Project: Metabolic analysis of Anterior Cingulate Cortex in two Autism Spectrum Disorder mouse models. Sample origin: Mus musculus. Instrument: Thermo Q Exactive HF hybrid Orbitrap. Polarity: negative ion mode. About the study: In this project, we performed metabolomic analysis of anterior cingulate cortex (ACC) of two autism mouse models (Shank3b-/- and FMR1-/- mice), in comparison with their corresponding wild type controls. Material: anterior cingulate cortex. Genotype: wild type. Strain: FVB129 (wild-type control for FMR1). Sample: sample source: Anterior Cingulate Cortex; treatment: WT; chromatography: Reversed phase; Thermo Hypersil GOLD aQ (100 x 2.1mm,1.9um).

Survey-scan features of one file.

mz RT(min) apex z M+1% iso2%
632.9038 1.40 1.2e5 - - -
677.9397 1.40 1.0e5 - - -
306.9822 1.41 4.6e5 - - -
322.9562 1.41 4.2e5 - - -
376.9643 1.41 3.7e5 - - -
294.9611 1.41 3.5e5 - - -
490.9159 1.41 3.3e5 - - -
630.9040 1.41 2.8e5 - - -
224.9789 1.41 2.7e5 - - -
278.9872 1.41 2.6e5 - - -
502.9366 1.41 2.5e5 - - -
310.9350 1.41 2.4e5 - - -
610.9120 1.41 2.3e5 - - -
408.9125 1.41 1.9e5 - - -
360.9904 1.41 1.8e5 - - -
486.9624 1.41 1.8e5 - - -
518.9101 1.41 1.6e5 - - -
638.8912 1.41 1.6e5 - - -
330.8805 1.41 1.4e5 - - -
600.9135 1.41 1.4e5 - - -
627.8837 1.41 1.4e5 1 60 -
515.8907 1.41 1.2e5 1 45 -
482.9447 1.41 1.2e5 - - -
572.8613 1.41 1.1e5 - - -
240.9528 1.41 1.1e5 - - -
497.9583 1.43 9.7e5 1 29 12
414.9570 1.43 8.3e5 - - -
512.9341 1.43 7.5e5 - - -
529.9061 1.43 6.0e5 1 43 32
399.9806 1.43 5.9e5 - - -
496.9603 1.43 5.4e5 - - -
334.9485 1.43 5.0e5 1 29 23
392.9384 1.43 4.4e5 - - -
227.1019 1.43 4.0e5 - - -
398.9829 1.43 4.0e5 - - -
141.0461 1.43 3.9e5 - - -
528.9081 1.43 3.6e5 - - -
474.9419 1.43 3.0e5 - - -
595.9359 1.43 3.0e5 1 47 -
611.9099 1.43 2.9e5 1 63 31
499.9166 1.43 2.5e5 1 43 -
483.9424 1.43 2.3e5 - - -
594.9377 1.43 2.1e5 - - -
417.9131 1.43 2.0e5 - - -
654.8649 1.43 1.9e5 - - -
458.9679 1.43 1.6e5 - - -
556.8873 1.43 1.4e5 - - -
436.9079 1.43 1.3e5 - - -
709.8881 1.43 1.0e5 - - -
626.8848 1.43 9.9e4 - - -
430.9309 1.44 5.6e5 - - -
156.9555 1.44 2.5e5 - - -
481.9841 1.44 2.4e5 - - -
243.0757 1.44 2.0e5 - - -
400.9775 1.44 1.5e5 - - -
480.9864 1.44 1.5e5 - - -
233.0110 1.44 1.2e5 - - -
416.9155 1.44 1.1e5 - - -
292.0343 1.44 1.1e5 - - -
458.9102 1.44 9.8e4 - - -
514.8931 1.44 9.8e4 - - -
316.9796 1.46 1.2e6 - - -
401.9389 1.46 2.4e5 - - -
318.9380 1.46 1.7e5 - - -
278.9294 1.46 1.4e5 - - -
214.9062 1.46 1.3e5 - - -
376.9069 1.46 1.3e5 - - -
181.0097 1.46 1.2e5 - - -
145.0987 1.46 1.1e6 1 7 -
318.9738 1.46 3.8e5 - - -
416.9527 1.46 3.8e5 1 41 -
319.9356 1.46 1.9e5 - - -
157.0281 1.46 1.8e5 - - -
118.9273 1.46 1.7e5 - - -
302.9639 1.46 1.5e5 - - -
400.9411 1.46 1.5e5 - - -
467.8952 1.46 1.4e5 - - -
607.8912 1.46 1.3e5 - - -
141.0479 1.48 3.4e5 - - -
235.9880 1.48 1.3e5 - - -
591.9172 1.48 1.2e5 - - -
385.9647 1.48 1.0e5 - - -
235.0391 1.50 1.5e5 - - -
608.8891 1.50 1.1e5 - - -
100.9340 1.51 5.4e5 - - -
135.0455 1.51 9.9e4 - - -
116.9214 1.51 7.5e5 1 8 -
113.9266 1.51 2.6e5 - - -
451.0911 1.51 1.6e5 - - -
131.9448 1.51 1.5e5 - - -
365.9962 1.51 9.7e4 - - -
117.9195 1.52 1.9e5 - - -
419.0648 1.53 1.7e5 - - -
592.9151 1.53 1.1e5 - - -
234.9622 1.54 1.1e5 - - -
235.9120 1.55 1.9e5 - - -
141.0491 1.55 1.4e5 - - -
270.0037 1.55 1.2e5 - - -
510.9115 1.55 1.2e5 - - -
213.9089 1.55 1.8e5 - - -
235.9628 1.55 1.4e5 - - -
509.9139 1.55 1.3e5 - - -
508.9158 1.55 1.1e5 - - -
132.9239 1.56 5.3e5 - - -
322.0585 1.56 1.3e5 - - -
253.2179 1.60 1.3e5 - - -
116.9071 1.62 1.6e5 - - -
234.9134 1.62 1.5e5 - - -
112.9860 1.63 3.5e5 - - -
212.9110 1.63 1.0e5 - - -
235.9123 1.63 1.6e5 - - -
236.0360 1.65 2.1e5 - - -
116.9510 1.66 2.0e5 - - -
230.0473 1.67 2.0e5 - - -
246.0213 1.67 1.5e5 - - -
116.9319 1.67 1.4e5 - - -
235.9088 1.68 2.6e5 - - -
116.9058 1.68 2.2e5 - - -
236.0426 1.69 2.4e5 - - -
282.2526 1.69 1.8e5 - - -
235.0444 1.69 1.5e5 - - -
346.0565 1.70 3.4e5 - - -
234.9105 1.70 1.7e5 - - -
326.0007 1.70 9.9e4 - - -
325.0043 1.71 5.7e5 - - -
116.9071 1.72 1.9e5 - - -
234.9142 1.72 1.4e5 - - -
150.0400 1.72 1.0e5 - - -
236.0387 1.73 2.7e5 - - -
149.0475 1.73 1.3e5 - - -
324.0066 1.73 2.4e5 - - -
116.9515 1.73 2.2e5 - - -
264.9830 1.73 1.5e5 - - -
222.1352 1.74 2.7e5 - - -
235.9056 1.74 2.2e5 - - -
234.9083 1.74 1.5e5 - - -
210.0081 1.74 1.0e5 - - -
116.9053 1.75 2.3e5 - - -
290.0437 1.75 1.1e5 - - -
235.9860 1.77 1.8e5 - - -
234.9872 1.77 1.5e5 - - -
204.9427 1.78 2.0e5 - - -
235.0402 1.78 1.6e5 - - -
215.0104 1.79 5.0e5 - - -
116.9336 1.79 1.2e5 - - -
235.9880 1.80 2.2e5 - - -
116.9323 1.80 1.8e5 - - -
116.9525 1.80 2.1e5 - - -
235.9118 1.81 2.1e5 - - -
116.9071 1.81 1.8e5 - - -
234.9144 1.81 1.3e5 - - -
173.1048 1.81 6.3e5 - - -
469.1017 1.82 1.1e5 1 24 -
235.9058 1.82 2.3e5 - - -
116.9053 1.82 2.1e5 - - -
234.9083 1.82 1.4e5 - - -
116.9336 1.84 1.3e5 - - -
235.0439 1.85 1.4e5 - - -
242.0788 1.86 5.4e5 1 11 -
116.9070 1.86 2.0e5 - - -
203.9464 1.87 1.1e5 - - -
135.0252 1.89 1.3e5 - - -
356.0292 1.90 2.7e5 - - -
135.0025 1.90 2.7e5 - - -
236.0428 1.90 1.8e5 - - -
163.0405 1.90 1.5e5 - - -
116.9334 1.90 1.1e5 - - -
143.9255 1.91 1.6e5 - - -
262.0703 1.91 1.1e5 - - -
296.0080 1.91 1.0e5 - - -
237.9168 1.92 3.2e5 - - -
135.0604 1.92 2.8e5 - - -
285.2715 1.92 1.6e5 - - -
358.0238 1.92 9.7e4 - - -
281.2492 1.93 8.7e5 - - -
119.0506 1.93 3.3e5 - - -
297.2443 1.93 1.1e5 - - -
357.0269 1.93 5.2e5 - - -
310.9940 1.95 2.4e5 - - -
487.9540 1.95 1.1e5 - - -
279.2335 1.95 7.5e5 - - -
235.9880 1.95 1.9e5 - - -
193.9636 1.95 1.1e5 - - -
428.9304 1.96 1.7e5 - - -
235.9125 1.96 1.6e5 - - -
217.0347 1.96 1.6e5 - - -
207.9803 1.96 1.4e5 - - -
312.9885 1.97 1.1e5 - - -
252.9677 1.98 6.6e5 1 9 -
234.9143 1.98 1.4e5 - - -
223.9489 1.98 1.0e5 - - -
234.9579 1.98 7.3e5 - - -
173.0823 1.98 1.0e5 - - -
224.9470 1.98 1.0e5 - - -
326.9891 1.99 4.3e5 - - -
136.0288 1.99 3.5e5 - - -
108.0207 1.99 3.5e5 - - -
162.9344 1.99 1.1e5 - - -
311.9915 1.99 3.1e5 - - -
252.9737 1.99 1.1e5 - - -
